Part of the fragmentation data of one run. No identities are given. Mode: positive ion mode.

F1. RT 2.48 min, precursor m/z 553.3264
244.131 999
211.145 230
245.133 115
147.077 94
183.149 75
227.103 53

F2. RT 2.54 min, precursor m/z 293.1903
202.109 999
145.049 518
102.091 279
203.113 110
228.122 99
99.042 83
123.116 83
136.077 70
193.138 69

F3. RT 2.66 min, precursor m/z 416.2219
216.124 999
202.107 402
159.065 229
217.126 131
115.039 111
145.050 110
123.117 103
242.141 76
99.042 65
102.090 48
416.226 47

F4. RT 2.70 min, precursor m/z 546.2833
233.130 999
261.126 461
279.136 185
234.133 114
262.127 98
376.190 76
136.077 58
171.109 48
268.163 47
116.070 44
143.119 39
200.142 37
280.134 33
286.176 31

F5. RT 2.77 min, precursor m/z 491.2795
229.155 999
245.130 442
136.076 340
279.136 222
235.145 197
230.158 97
120.081 93
233.131 88
246.130 85
183.150 53
263.140 53
217.134 46
211.145 43
154.074 40
280.142 39
201.120 34
188.071 31

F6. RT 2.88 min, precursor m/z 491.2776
229.155 999
136.076 342
235.143 216
230.159 119
245.130 117
233.129 99
211.145 59
183.149 51
261.124 46
279.133 46
137.080 32

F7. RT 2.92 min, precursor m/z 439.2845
229.155 999
326.208 733
211.146 253
183.149 210
327.211 140
230.160 138
98.058 48
212.148 40
195.113 38
116.070 33
126.055 33

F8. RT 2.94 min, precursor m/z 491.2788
229.156 999
136.076 249
245.130 237
235.145 179
230.159 106
246.133 38
120.081 30

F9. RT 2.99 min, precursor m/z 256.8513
102.090 999
202.107 929
145.050 738
123.117 304
128.106 111
99.041 110
203.113 80
228.124 79
227.140 65
169.095 61
101.025 59
95.086 49
110.075 47
184.173 41
143.098 37
245.151 35
204.120 34

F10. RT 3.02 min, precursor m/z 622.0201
540.009 999
558.017 397
477.992 388
393.971 248
455.988 212
415.974 210
413.976 187
541.010 175
245.938 170
475.995 165
287.949 143
333.957 136
351.963 135
331.955 121
411.987 111
289.951 109
457.988 96
269.939 84
373.959 84
290.930 83
311.946 79
291.942 78
559.015 78
125.990 76
243.943 75
204.975 74
309.950 65
478.983 65

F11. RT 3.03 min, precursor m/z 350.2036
202.108 999
145.050 499
216.124 313
143.094 280
203.115 144
159.064 140
228.123 129
123.116 116
102.090 85
324.220 82
156.100 73
99.044 63
217.128 63
120.080 61
245.149 58
227.140 48

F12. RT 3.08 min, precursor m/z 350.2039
202.107 999
145.049 500
216.125 388
143.094 279
159.066 163
203.109 134
99.042 127
228.127 123
123.116 119
227.137 98
324.216 93
102.090 80
245.147 75
120.082 69
156.101 38
217.130 38
162.075 35
126.055 34
115.046 30

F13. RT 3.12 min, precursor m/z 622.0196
540.008 999
477.990 469
393.974 319
558.020 319
331.957 251
455.987 236
475.990 229
413.974 209
415.972 155
351.963 152
125.989 142
269.943 138
289.946 133
274.934 124
329.960 107
373.969 103
247.938 102
541.010 100
395.968 96
287.951 95
457.981 87
326.204 81
291.942 78
309.950 77
349.964 76
478.983 72
183.149 72
229.154 70

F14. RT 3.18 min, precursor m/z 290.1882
202.107 999
145.049 853
102.090 272
123.116 156
203.110 148
99.042 126
228.126 106
101.021 84
143.094 77
227.135 56
245.152 55
146.056 54
110.073 50

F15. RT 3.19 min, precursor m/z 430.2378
216.124 999
159.065 221
217.128 113
115.038 87
242.139 71
123.115 60
99.042 50
430.243 34
102.090 30

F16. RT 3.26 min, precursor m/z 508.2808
337.226 999
244.169 870
217.136 639
155.082 611
229.156 516
365.220 475
183.150 413
136.077 411
233.131 341
252.137 326
245.138 212
338.227 190
240.170 189
226.155 187
120.081 179
261.126 174
147.113 170
304.695 143
484.294 107
127.086 105
230.159 101
253.141 100
302.161 97
249.160 79
218.140 78
129.102 68
211.145 68
366.224 67

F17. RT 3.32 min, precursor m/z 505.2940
337.224 999
244.166 846
217.135 670
155.082 598
136.075 491
365.219 445
252.135 412
183.149 366
240.172 227
245.133 220
233.129 207
120.080 189
261.126 189
147.113 144
226.156 138
338.228 130
484.288 121
399.203 111
304.693 100
218.139 91
229.152 86
127.088 77
129.102 74
302.157 73
408.189 67
119.051 65
434.279 55
462.265 50

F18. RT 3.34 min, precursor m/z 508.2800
337.223 999
244.167 743
217.135 480
155.082 458
136.076 382
365.219 378
252.136 339
183.148 310
233.129 226
245.137 202
240.171 191
261.124 190
338.225 171
147.113 145
120.081 142
226.156 130
484.289 92
127.086 88
304.693 88
218.137 83
366.220 82
399.203 82
253.139 52
302.150 51
130.087 49
119.047 49
268.166 48
184.150 46

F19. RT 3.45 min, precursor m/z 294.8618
202.108 999
145.050 484
216.124 313
99.042 234
159.065 233
102.090 181
143.094 178
245.153 171
123.117 145
227.141 129
115.038 124
228.126 93
144.063 86
203.110 84
169.101 82
101.022 69
285.185 54
284.185 50
217.132 50

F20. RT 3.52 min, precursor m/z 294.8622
202.107 999
145.049 458
216.124 260
99.042 252
102.089 238
143.094 220
123.117 201
159.064 155
227.140 136
245.149 106
115.040 98
101.023 91
217.129 72
203.111 63
169.093 63
284.190 57
128.107 44
228.126 44
140.108 43
103.093 41
156.101 41
126.056 38
242.142 37
204.119 36
285.185 33

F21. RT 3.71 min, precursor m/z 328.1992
202.108 999
145.050 393
216.123 257
123.116 120
245.146 119
99.042 116
203.111 100
228.129 89
159.065 85
143.094 80
227.137 63
101.019 54
263.141 47

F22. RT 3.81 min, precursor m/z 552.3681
229.156 999
211.146 487
183.150 230
230.159 118
324.230 75
212.148 72
306.219 53
342.240 33

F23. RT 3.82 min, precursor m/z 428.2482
298.178 999
397.245 518
263.139 460
197.129 393
199.110 381
296.198 330
202.109 282
171.114 189
369.253 177
169.133 165
280.170 157
299.178 154
284.687 114
398.245 104
360.192 78
216.127 77
379.234 76
181.102 75
395.258 75
279.171 71
297.198 69
200.114 65
285.185 60
153.106 59
201.123 58
264.145 58
198.133 57
143.096 56

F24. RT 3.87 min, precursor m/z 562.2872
263.141 999
226.154 410
120.081 364
326.174 253
217.135 214
536.287 207
264.146 205
209.092 198
373.223 138
303.174 133
169.132 127
245.124 125
181.100 110
355.210 110
244.134 107
389.219 100
166.087 93
129.100 89
360.190 87
197.128 86
233.131 78
274.155 78
261.129 76
390.217 75
353.219 68
537.289 67
292.165 66
320.161 65

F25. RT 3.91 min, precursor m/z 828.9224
341.184 999
244.130 337
226.121 234
434.205 210
342.188 165
526.270 130
395.227 106
673.339 102
406.211 87
323.175 86
531.255 82
209.094 76
245.130 67
436.256 67
645.345 64
435.208 58
527.274 54
296.164 52
674.346 51
198.123 49
367.235 47
115.087 45
147.076 42
278.150 38
644.343 36
488.251 36
377.214 35
408.258 34

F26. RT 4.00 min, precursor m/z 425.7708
202.108 999
284.686 961
285.186 568
184.135 505
145.049 178
324.219 172
123.117 164
143.094 157
245.152 141
384.740 134
284.186 132
297.692 128
228.122 102
367.263 87
203.113 81
227.140 69
156.103 68
286.187 62
246.153 59
243.151 56
385.246 53
166.157 50
298.192 49

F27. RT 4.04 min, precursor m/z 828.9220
341.184 999
244.130 382
226.120 273
434.204 195
342.185 177
526.270 135
323.174 107
673.339 99
395.229 81
406.209 80
531.254 73
436.254 72
209.093 72
245.133 64
198.125 62
115.087 60
181.097 56
645.343 50
435.208 44
296.160 42
278.154 38
306.145 38
147.075 36
324.162 36
408.258 35
377.218 33
488.251 32
367.235 31

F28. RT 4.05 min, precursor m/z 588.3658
263.141 999
211.145 516
183.147 328
245.129 324
264.143 183
217.135 179
358.214 106
324.229 97
212.148 91
231.169 60
120.080 49
376.225 49
218.137 46

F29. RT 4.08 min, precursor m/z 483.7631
263.140 999
296.199 857
197.129 826
169.134 670
360.193 375
409.210 296
395.265 292
310.140 292
381.214 276
264.141 221
140.071 205
292.132 173
393.250 167
367.269 139
294.181 135
361.194 132
198.133 104
297.200 100
266.114 97
396.270 92
195.107 77
170.136 71
185.092 71
268.205 67
184.141 64
410.215 61
382.217 60
171.147 49

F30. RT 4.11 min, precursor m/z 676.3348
263.141 999
226.156 327
217.134 196
264.144 162
376.171 148
181.098 136
245.130 120
229.106 87
326.169 87
389.218 86
209.095 76
197.130 72
166.086 72
120.082 71
377.173 65
417.225 62
358.162 61
373.221 61
328.161 55
227.157 54
375.202 53
201.106 53
104.053 52
360.191 52
633.351 49
371.212 49
189.086 48
169.134 47

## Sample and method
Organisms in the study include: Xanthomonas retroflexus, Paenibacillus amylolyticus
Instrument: microTOF LC
Extract: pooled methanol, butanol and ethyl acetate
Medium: 50% tryptic soy agar
Time: 24 h
Title: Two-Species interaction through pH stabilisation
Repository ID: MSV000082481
